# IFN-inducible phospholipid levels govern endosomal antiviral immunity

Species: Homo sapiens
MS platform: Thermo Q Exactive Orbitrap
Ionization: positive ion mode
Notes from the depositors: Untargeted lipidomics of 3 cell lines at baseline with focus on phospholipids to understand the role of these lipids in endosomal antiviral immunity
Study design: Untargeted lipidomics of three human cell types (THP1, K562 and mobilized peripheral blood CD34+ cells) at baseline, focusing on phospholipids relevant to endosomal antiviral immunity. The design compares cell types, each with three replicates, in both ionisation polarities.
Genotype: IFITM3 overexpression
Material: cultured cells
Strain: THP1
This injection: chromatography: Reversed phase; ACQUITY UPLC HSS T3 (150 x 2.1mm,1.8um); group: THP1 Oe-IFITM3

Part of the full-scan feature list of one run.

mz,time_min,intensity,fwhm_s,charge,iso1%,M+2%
669.5591,11.20,3.6e4,4,-,-,-
829.6847,11.20,3.4e4,26,-,-,-
301.2163,11.20,2.2e4,4,-,-,-
194.9604,11.20,1.5e4,40,-,-,-
281.2473,11.20,1.5e4,47,-,-,-
235.9868,11.20,1.4e4,34,-,-,-
586.5403,11.20,4.0e4,9,1,42,-
892.7928,11.20,3.2e4,11,-,-,-
843.7320,11.20,3.1e4,9,1,66,-
197.2107,11.20,1.1e4,23,-,-,-
141.1330,11.23,4.8e4,16,-,-,-
736.6442,11.23,4.2e4,5,1,49,-
866.7792,11.23,1.9e4,4,-,-,-
1038.8036,11.23,1.2e4,8,-,-,-
778.6582,11.23,1.8e5,52,-,-,-
828.6843,11.23,8.1e4,25,-,-,-
698.6280,11.23,4.6e4,6,-,-,-
780.6605,11.23,4.5e4,38,-,-,-
740.7110,11.23,3.8e4,4,-,-,-
306.2038,11.23,3.3e4,54,-,-,-
914.7790,11.23,2.9e4,9,1,74,-
854.5829,11.23,1.3e4,11,-,-,-
696.6492,11.26,7.1e4,4,1,50,-
721.6236,11.26,6.0e4,4,1,60,-
722.6643,11.26,5.0e4,5,1,59,-
670.6336,11.26,3.2e4,4,-,-,-
762.6605,11.26,2.3e4,4,-,-,-
893.7968,11.26,1.9e4,11,-,-,-
972.7690,11.26,1.8e4,5,-,-,-
282.2541,11.26,1.8e4,95,-,-,-
297.2421,11.26,1.7e4,102,-,-,-
773.6218,11.26,1.6e4,12,-,-,-
236.0120,11.26,1.3e4,6,-,-,-
645.5600,11.26,2.3e5,7,1,51,11
685.5527,11.26,7.2e4,7,-,-,-
686.5561,11.26,5.4e4,7,-,-,-
277.2161,11.26,3.0e4,7,-,-,-
710.7010,11.26,2.6e4,6,-,-,-
940.7944,11.26,2.2e4,9,1,72,-
869.7173,11.26,1.8e4,6,-,-,-
339.2892,11.26,1.8e4,6,-,-,-
901.7432,11.26,1.6e4,16,-,-,-
929.6769,11.26,1.4e4,20,-,-,-
448.3500,11.26,1.4e4,68,-,-,-
933.8222,11.26,1.2e4,6,-,-,-
155.1489,11.28,6.2e4,16,-,-,-
678.6754,11.28,5.5e4,4,1,58,-
637.6129,11.28,4.4e4,4,-,-,-
890.7786,11.28,4.4e4,14,1,59,-
611.5974,11.28,2.4e4,3,-,-,-
660.6642,11.28,1.9e4,3,-,-,-
931.8067,11.28,1.9e4,6,-,-,-
781.6610,11.28,1.6e4,30,-,-,-
584.5607,11.28,1.6e4,3,-,-,-
846.7276,11.28,1.6e4,25,-,-,-
199.9564,11.28,1.2e4,11,-,-,-
284.2218,11.29,1.5e5,180,-,-,-
671.5756,11.29,3.8e4,4,-,-,-
153.0903,11.29,3.3e4,37,-,-,-
957.8222,11.29,2.2e4,5,-,-,-
654.6395,11.29,1.9e4,3,-,-,-
183.1940,11.29,1.5e4,11,-,-,-
916.7951,11.31,4.6e4,6,1,65,-
127.1262,11.31,3.5e4,28,-,-,-
1030.6888,11.31,2.3e4,53,-,-,-
129.1104,11.31,2.0e4,123,-,-,-
750.6600,11.31,2.0e4,5,-,-,-
874.7189,11.31,1.7e4,19,-,-,-
788.6742,11.31,1.6e4,7,-,-,-
336.3258,11.31,1.5e4,31,-,-,-
858.6880,11.31,1.3e4,4,-,-,-
882.7325,11.32,3.1e5,4,1,71,24
842.7068,11.32,1.1e5,7,1,44,-
600.5559,11.32,7.4e4,8,1,43,-
717.5998,11.32,5.7e4,4,-,-,-
753.6717,11.32,5.1e4,4,1,41,-
830.6965,11.32,4.4e4,18,1,56,-
900.7391,11.32,2.6e4,20,-,-,-
942.8100,11.32,2.2e4,11,1,73,-
928.6754,11.32,2.1e4,35,-,-,-
467.4094,11.32,2.0e4,14,-,-,-
796.7376,11.32,1.6e4,6,-,-,-
738.6599,11.34,2.2e5,4,1,58,-
647.5758,11.34,1.4e5,5,1,50,15
687.5681,11.34,1.0e5,5,1,53,-
375.2141,11.34,8.8e4,47,1,19,-
359.2402,11.34,7.7e4,59,-,-,-
872.7088,11.34,7.6e4,21,-,-,-
723.6390,11.34,7.0e4,5,1,60,-
141.1330,11.34,5.2e4,21,-,-,-
279.2317,11.34,5.0e4,7,-,-,-
724.7169,11.34,4.5e4,5,1,74,-
680.6906,11.34,3.9e4,4,-,-,-
180.1092,11.34,3.2e4,35,-,-,-
703.5439,11.34,2.9e4,4,-,-,-
743.6162,11.34,2.4e4,4,-,-,-
562.9291,11.34,2.4e4,37,-,-,-
664.6003,11.34,2.1e4,5,-,-,-
439.3776,11.34,2.0e4,7,-,-,-
684.6486,11.34,1.9e4,5,-,-,-
235.2257,11.34,1.9e4,52,-,-,-
814.6884,11.34,1.9e4,9,-,-,-
244.1907,11.34,1.8e4,89,-,-,-
237.2446,11.34,1.5e4,7,-,-,-
217.0118,11.34,1.4e4,14,-,-,-
1050.8765,11.34,1.3e4,24,-,-,-
162.1488,11.34,1.2e4,9,-,-,-
155.0876,11.34,1.2e4,7,-,-,-
242.2477,11.34,1.1e4,10,-,-,-
267.1952,11.35,2.4e4,123,-,-,-
920.8233,11.35,1.9e4,11,-,-,-
875.7192,11.35,1.2e4,9,-,-,-
169.1774,11.37,2.7e4,69,-,-,-
138.0913,11.37,1.8e4,132,-,-,-
197.1937,11.37,1.3e4,19,-,-,-
215.9784,11.37,1.2e4,5,-,-,-
764.6757,11.38,1.4e5,7,1,47,-
169.1638,11.38,2.8e4,13,-,-,-
1031.6909,11.38,2.2e4,44,-,-,-
200.1644,11.38,1.5e4,106,-,-,-
272.2582,11.38,1.2e4,16,-,-,-
293.2104,11.38,1.0e4,5,-,-,-
856.7199,11.40,1.2e5,9,1,59,18
790.6914,11.40,1.1e5,5,1,58,-
726.6591,11.40,8.8e4,5,1,44,-
970.7218,11.40,3.2e4,45,-,-,-
213.1596,11.40,2.1e4,131,-,-,-
944.8250,11.40,2.0e4,14,1,62,-
624.6287,11.40,1.8e4,4,-,-,-
661.5561,11.40,1.8e4,5,-,-,-
897.7496,11.40,1.7e4,9,-,-,-
127.1632,11.40,9.6e3,4,-,-,-
752.6757,11.41,7.8e4,5,-,-,-
698.6652,11.41,5.0e4,5,1,56,-
750.6964,11.41,4.6e4,4,-,-,-
614.5716,11.41,4.3e4,8,1,48,-
918.8096,11.41,3.9e4,7,1,49,-
873.7136,11.41,3.6e4,24,-,-,-
738.7316,11.41,2.9e4,4,-,-,-
127.1180,11.41,2.4e4,61,-,-,-
249.1850,11.41,2.2e4,125,-,-,-
663.6286,11.41,2.2e4,4,-,-,-
910.6647,11.41,2.0e4,37,-,-,-
978.8355,11.41,1.3e4,17,-,-,-
129.1022,11.41,1.1e4,31,-,-,-
216.1959,11.41,9.6e3,10,-,-,-
724.6804,11.43,9.4e4,5,1,54,-
155.1746,11.43,1.8e4,64,-,-,-
141.1563,11.43,1.5e4,11,-,-,-
425.3984,11.43,1.3e4,4,-,-,-
372.3190,11.43,9.0e3,5,-,-,-
665.6444,11.44,4.9e4,5,1,45,-
160.0968,11.44,2.9e4,156,-,-,-
270.2062,11.44,2.6e4,168,-,-,-
449.1486,11.44,2.3e4,110,-,-,-
155.1001,11.44,2.3e4,48,-,-,-
339.2892,11.44,2.2e4,7,-,-,-
195.1228,11.44,1.6e4,109,-,-,-
466.1753,11.44,1.5e4,49,-,-,-
441.3935,11.44,1.2e4,23,-,-,-
207.1379,11.44,1.2e4,7,-,-,-
778.6910,11.46,9.0e4,6,1,58,-
892.7440,11.46,5.5e4,38,1,72,-
169.1625,11.46,3.2e4,23,-,-,-
682.6700,11.46,2.3e4,5,-,-,-
911.7652,11.46,2.2e4,7,-,-,-
952.7114,11.46,1.8e4,42,-,-,-
708.6870,11.46,1.7e4,4,-,-,-
401.1592,11.46,1.6e4,97,-,-,-
155.2097,11.46,1.6e4,4,-,-,-
612.5925,11.46,1.4e4,5,-,-,-
141.1026,11.46,1.2e4,14,-,-,-
870.7394,11.47,1.7e5,7,1,56,-
663.5708,11.47,8.0e4,5,1,50,-
295.2267,11.47,6.1e4,5,-,-,-
804.7101,11.47,5.4e4,6,1,61,-
242.1749,11.47,4.8e4,174,-,-,-
842.7237,11.47,4.6e4,5,1,72,-
277.2162,11.47,4.6e4,5,-,-,-
721.6237,11.47,3.9e4,3,1,62,-
1093.9246,11.47,3.5e4,38,1,55,-
626.6078,11.47,2.8e4,7,1,41,-
172.1525,11.47,1.7e4,150,-,-,-
918.7624,11.47,1.5e4,14,-,-,-
1032.6899,11.47,1.5e4,25,-,-,-
1051.8785,11.47,1.2e4,11,-,-,-
455.4093,11.47,1.2e4,10,-,-,-
960.8247,11.49,6.9e4,47,1,79,38
868.7380,11.49,5.5e4,7,1,64,-
745.6310,11.49,4.4e4,3,-,-,-
752.7479,11.49,4.4e4,4,1,52,-
1152.8891,11.49,3.5e4,42,-,-,-
1074.9121,11.49,3.4e4,49,1,77,46
771.6465,11.49,3.3e4,4,-,-,-
898.7242,11.49,3.2e4,23,1,63,-
712.6801,11.49,2.6e4,4,1,58,-
1154.8918,11.49,2.3e4,49,-,-,-
830.7259,11.49,1.7e4,4,-,-,-
824.7680,11.49,1.7e4,10,-,-,-
183.1941,11.49,1.6e4,12,-,-,-
